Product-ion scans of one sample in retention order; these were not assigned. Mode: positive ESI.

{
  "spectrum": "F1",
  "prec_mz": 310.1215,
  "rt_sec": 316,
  "msms": [[166.953, 100], [116.014, 53], [118.029, 32], [86.985, 19], [100.017, 18], [184.962, 17], [117.010, 10], [91.048, 6], [98.986, 6], [241.070, 6], [109.061, 6], [118.007, 5], [167.953, 5], [225.036, 5], [93.067, 5], [97.061, 5], [205.114, 4], [109.039, 4], [233.112, 4]]
}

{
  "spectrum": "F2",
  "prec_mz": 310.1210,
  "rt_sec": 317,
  "msms": [[116.012, 100], [166.953, 64], [100.017, 25], [118.027, 18], [117.015, 12], [86.986, 7], [102.980, 5], [102.015, 5], [184.962, 5], [131.081, 5], [99.041, 4], [82.981, 4]]
}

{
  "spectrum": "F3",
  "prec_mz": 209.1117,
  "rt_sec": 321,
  "msms": [[105.029, 100], [149.054, 28], [133.058, 11], [95.063, 10], [71.953, 10], [128.984, 9], [77.033, 9], [128.056, 9], [172.991, 9], [165.058, 8], [155.032, 8], [136.045, 7], [91.049, 7], [132.962, 6], [133.032, 5]]
}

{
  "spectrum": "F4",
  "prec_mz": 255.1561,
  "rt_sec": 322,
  "msms": [[105.028, 100], [91.050, 12], [164.082, 10], [144.866, 8], [215.132, 8], [78.036, 7], [107.082, 7], [81.027, 7], [105.066, 7], [106.033, 7], [209.040, 6], [163.081, 6], [133.096, 6], [205.158, 6], [189.044, 5], [208.137, 5], [102.042, 5], [221.009, 5], [109.096, 5], [177.155, 5], [152.057, 5], [198.130, 5]]
}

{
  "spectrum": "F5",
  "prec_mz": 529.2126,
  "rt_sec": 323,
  "msms": [[493.191, 100], [413.234, 92], [511.205, 79], [529.211, 51], [261.108, 45], [512.203, 41], [395.222, 41], [431.242, 40], [494.197, 25], [357.274, 19], [414.240, 19], [432.251, 15], [121.099, 15], [161.127, 15], [495.220, 14], [396.225, 14], [321.136, 13], [513.200, 12], [277.074, 11], [337.109, 11], [247.082, 10], [262.113, 10]]
}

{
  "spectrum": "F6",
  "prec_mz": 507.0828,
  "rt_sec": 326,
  "msms": [[256.000, 100], [257.999, 32], [160.074, 25], [507.086, 24], [505.310, 21], [194.077, 18], [176.065, 18], [479.092, 18], [147.065, 16], [206.080, 15], [433.087, 15], [178.083, 15], [222.074, 12], [227.125, 11], [148.074, 11], [277.098, 11], [120.040, 10], [152.055, 9], [151.057, 7], [165.077, 7], [207.097, 7], [109.095, 7]]
}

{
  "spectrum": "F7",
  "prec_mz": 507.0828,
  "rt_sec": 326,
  "msms": [[256.002, 100], [257.998, 74], [148.072, 45], [160.075, 27], [206.078, 23], [505.318, 19], [257.005, 18], [267.156, 17], [176.068, 17], [507.083, 17], [158.969, 15], [178.085, 15], [194.076, 15], [261.104, 13], [130.062, 13], [147.062, 13], [134.057, 12], [166.040, 12], [504.307, 10], [202.099, 10], [161.075, 10], [186.969, 10]]
}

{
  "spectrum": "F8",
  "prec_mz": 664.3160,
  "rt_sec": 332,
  "msms": [[353.098, 100], [337.103, 39], [227.142, 18], [354.100, 12], [287.163, 11], [149.056, 7], [338.106, 7], [169.096, 6]]
}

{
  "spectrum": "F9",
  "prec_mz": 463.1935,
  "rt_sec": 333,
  "msms": [[463.192, 100], [347.106, 27], [233.077, 5], [271.109, 4], [348.107, 4], [191.106, 3], [105.025, 3], [461.281, 3], [349.113, 3], [243.077, 3], [117.064, 2], [147.075, 2], [121.027, 2], [239.169, 2], [161.091, 2], [246.099, 2], [146.101, 2], [222.151, 2], [185.124, 2], [341.154, 2], [283.122, 2], [137.055, 2]]
}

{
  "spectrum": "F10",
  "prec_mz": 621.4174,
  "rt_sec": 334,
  "msms": [[621.415, 100], [337.099, 12], [353.097, 9], [243.134, 7], [177.108, 7], [335.219, 6], [383.165, 5], [413.215, 5], [133.078, 5], [307.149, 5], [365.138, 4], [354.111, 4], [149.052, 4], [381.126, 4], [338.105, 4], [303.121, 3], [283.150, 3], [305.166, 3], [385.158, 3], [445.217, 3], [567.153, 3], [424.035, 3]]
}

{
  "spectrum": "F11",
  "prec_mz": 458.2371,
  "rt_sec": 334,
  "msms": [[149.056, 100], [105.028, 25], [150.059, 15], [233.073, 8], [159.061, 7], [173.077, 7], [193.080, 7], [215.025, 7], [163.106, 5], [222.048, 5], [163.076, 5], [327.178, 4]]
}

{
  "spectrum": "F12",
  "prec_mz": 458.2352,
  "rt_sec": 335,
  "msms": [[149.056, 100], [105.028, 18], [163.072, 16], [133.097, 12], [150.060, 9], [215.024, 7], [227.123, 6], [173.078, 6], [105.064, 6], [109.095, 6], [189.109, 5], [253.139, 5], [245.164, 4], [255.151, 4], [249.071, 4]]
}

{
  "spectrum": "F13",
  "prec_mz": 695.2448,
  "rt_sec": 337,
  "msms": [[365.134, 100], [353.096, 64], [367.112, 28], [366.135, 20], [354.098, 6], [365.195, 4], [257.186, 4], [119.043, 4]]
}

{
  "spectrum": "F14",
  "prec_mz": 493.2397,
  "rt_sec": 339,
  "msms": [[493.241, 100], [431.247, 42], [467.254, 31], [449.256, 26], [395.226, 25], [433.278, 24], [396.232, 15], [413.236, 15], [249.146, 14], [149.056, 13], [467.300, 13], [432.246, 13], [161.096, 11], [485.272, 10], [397.263, 10], [473.289, 10], [125.093, 10], [414.234, 10], [199.094, 10], [341.122, 9], [468.280, 9], [398.253, 9]]
}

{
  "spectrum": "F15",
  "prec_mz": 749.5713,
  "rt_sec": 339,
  "msms": [[357.279, 100], [358.282, 21], [167.105, 13], [313.187, 13], [339.281, 12], [161.130, 11], [356.225, 11], [373.200, 11], [746.409, 10], [433.221, 10], [133.079, 9], [253.155, 9], [353.096, 9], [221.146, 8], [184.069, 8], [123.079, 8], [746.359, 7], [177.105, 7], [427.245, 7], [747.419, 7], [553.267, 7], [195.110, 7]]
}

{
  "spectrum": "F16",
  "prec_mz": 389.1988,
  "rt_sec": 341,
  "msms": [[321.120, 100], [153.998, 82], [237.061, 70], [182.030, 51], [363.056, 46], [306.995, 40], [303.109, 39], [345.046, 38], [238.095, 38], [140.001, 35], [219.052, 28], [163.003, 25], [210.061, 19], [265.055, 18], [105.030, 17], [349.113, 16], [183.034, 15], [149.061, 15], [283.066, 14], [288.979, 13], [225.062, 13], [162.982, 12]]
}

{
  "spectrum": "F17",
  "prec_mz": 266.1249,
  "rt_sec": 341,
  "msms": [[237.060, 100], [219.051, 67], [89.019, 58], [201.037, 42], [172.972, 36], [128.982, 34], [99.002, 31], [165.004, 27], [146.991, 27], [183.031, 25], [155.072, 24], [208.990, 23], [162.988, 22], [131.035, 22], [130.995, 21], [225.062, 20], [126.967, 18], [241.061, 16], [110.968, 13], [126.004, 12], [105.026, 12], [220.058, 12]]
}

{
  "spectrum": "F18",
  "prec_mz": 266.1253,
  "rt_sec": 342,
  "msms": [[89.018, 100], [237.062, 76], [219.051, 40], [99.001, 34], [201.036, 18], [117.015, 17], [162.990, 16], [167.053, 15], [190.982, 13], [149.049, 11], [146.992, 11], [118.005, 10], [180.998, 10], [225.062, 10], [241.053, 9], [140.001, 8], [128.983, 8], [126.971, 8], [191.089, 8], [147.029, 8], [165.005, 8], [183.024, 7]]
}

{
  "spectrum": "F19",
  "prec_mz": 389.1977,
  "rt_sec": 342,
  "msms": [[237.061, 100], [321.117, 68], [219.050, 57], [329.147, 54], [333.103, 39], [154.000, 36], [201.036, 30], [303.106, 29], [306.998, 26], [349.111, 18], [177.027, 17], [247.157, 16], [325.006, 16], [217.018, 16], [238.065, 15], [105.028, 15], [285.095, 14], [135.023, 13], [279.225, 13], [120.966, 12], [294.128, 12], [161.130, 12]]
}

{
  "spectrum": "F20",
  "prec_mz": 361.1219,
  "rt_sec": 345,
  "msms": [[163.072, 100], [256.000, 98], [105.029, 73], [257.998, 72], [174.088, 36], [203.091, 34], [158.972, 33], [186.968, 23], [169.077, 21], [294.121, 21], [205.107, 20], [336.143, 19], [160.969, 19], [146.092, 17], [164.078, 16], [196.101, 16], [325.092, 16], [200.101, 14], [148.072, 14], [348.179, 14], [334.155, 14], [337.153, 14]]
}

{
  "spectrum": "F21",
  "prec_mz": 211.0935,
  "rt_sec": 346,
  "msms": [[105.030, 100], [77.033, 14], [106.034, 10], [150.065, 8], [199.042, 7], [95.043, 6], [105.051, 6], [133.096, 5], [128.060, 5]]
}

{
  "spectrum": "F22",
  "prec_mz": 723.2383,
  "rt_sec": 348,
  "msms": [[723.234, 100], [721.241, 83], [408.202, 45], [133.083, 37], [430.223, 35], [448.235, 26], [392.205, 25], [466.248, 19], [255.999, 13], [431.224, 12], [192.099, 12], [177.107, 11], [390.190, 11], [703.223, 10], [705.224, 9], [402.232, 9], [409.202, 8], [449.238, 8], [273.163, 7], [467.254, 7], [365.136, 7], [706.220, 7]]
}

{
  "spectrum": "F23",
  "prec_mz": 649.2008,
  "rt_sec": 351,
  "msms": [[337.103, 100], [335.086, 26], [338.106, 15], [336.090, 6]]
}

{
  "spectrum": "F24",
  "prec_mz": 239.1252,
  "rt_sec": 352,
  "msms": [[105.028, 100], [106.035, 14], [78.035, 10], [77.031, 7], [105.948, 6], [151.023, 5], [163.069, 5], [215.048, 5], [147.040, 5], [120.997, 5]]
}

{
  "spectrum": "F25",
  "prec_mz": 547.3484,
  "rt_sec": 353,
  "msms": [[337.102, 100], [233.073, 17], [338.109, 10], [545.348, 8], [97.096, 7], [387.234, 7], [189.110, 7], [261.115, 6], [227.123, 6], [171.095, 6], [335.084, 6], [529.339, 5], [229.133, 5], [545.294, 5], [234.081, 4], [295.187, 4], [143.104, 4]]
}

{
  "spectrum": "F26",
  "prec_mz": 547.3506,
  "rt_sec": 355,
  "msms": [[307.092, 100], [337.103, 99], [308.094, 35], [338.107, 34], [545.343, 25], [261.107, 16], [97.097, 12], [133.082, 12], [233.077, 12], [173.128, 11], [431.269, 11], [171.097, 10], [286.099, 9], [335.086, 8], [163.145, 8], [307.144, 7], [107.078, 6], [189.111, 6], [235.128, 6], [157.084, 6], [349.216, 6], [465.255, 6]]
}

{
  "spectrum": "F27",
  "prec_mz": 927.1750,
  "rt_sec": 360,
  "msms": [[927.175, 100], [867.168, 15], [868.173, 9], [922.788, 3], [869.176, 3], [747.164, 3], [485.145, 3], [157.062, 2], [365.122, 2], [807.161, 2], [613.147, 2], [155.030, 2], [366.123, 2], [229.067, 2], [808.157, 2], [923.799, 2], [323.132, 2], [123.048, 2], [111.017, 2], [147.043, 1], [546.158, 1], [133.048, 1]]
}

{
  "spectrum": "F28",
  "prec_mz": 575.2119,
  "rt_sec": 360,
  "msms": [[337.027, 100], [261.049, 62], [227.073, 53], [189.065, 41], [365.052, 40], [369.141, 26], [125.064, 24], [387.148, 21], [415.137, 17], [245.078, 17], [171.059, 16], [338.028, 15], [397.133, 13], [97.076, 11], [107.058, 9], [416.138, 8], [233.023, 8], [190.066, 8], [557.204, 8], [539.198, 7], [262.052, 7], [540.205, 6]]
}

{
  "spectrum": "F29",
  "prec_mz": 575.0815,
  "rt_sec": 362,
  "msms": [[336.950, 100], [260.990, 63], [227.022, 41], [125.035, 39], [189.023, 33], [364.966, 29], [245.024, 26], [387.062, 25], [337.954, 22], [190.030, 18], [369.063, 16], [171.017, 14], [97.053, 13], [397.046, 13], [228.022, 12], [107.034, 11], [153.019, 9], [216.944, 8], [148.989, 8], [261.992, 8], [291.017, 7], [388.069, 7]]
}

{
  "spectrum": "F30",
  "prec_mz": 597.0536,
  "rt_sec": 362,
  "msms": [[597.054, 100], [409.034, 43], [595.073, 20], [133.021, 19], [284.987, 16], [177.027, 13], [227.022, 13], [437.020, 12], [101.009, 12], [336.951, 11], [410.045, 11], [210.998, 10], [310.981, 10], [387.056, 9], [125.036, 9], [406.881, 8], [351.074, 7], [183.014, 7], [411.034, 7], [160.987, 7], [148.988, 7], [89.014, 7]]
}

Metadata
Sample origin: Homo sapiens
Instrument: maXis
Study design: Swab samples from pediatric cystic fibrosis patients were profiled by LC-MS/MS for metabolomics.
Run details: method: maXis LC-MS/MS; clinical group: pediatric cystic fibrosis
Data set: Pediatric CF samples
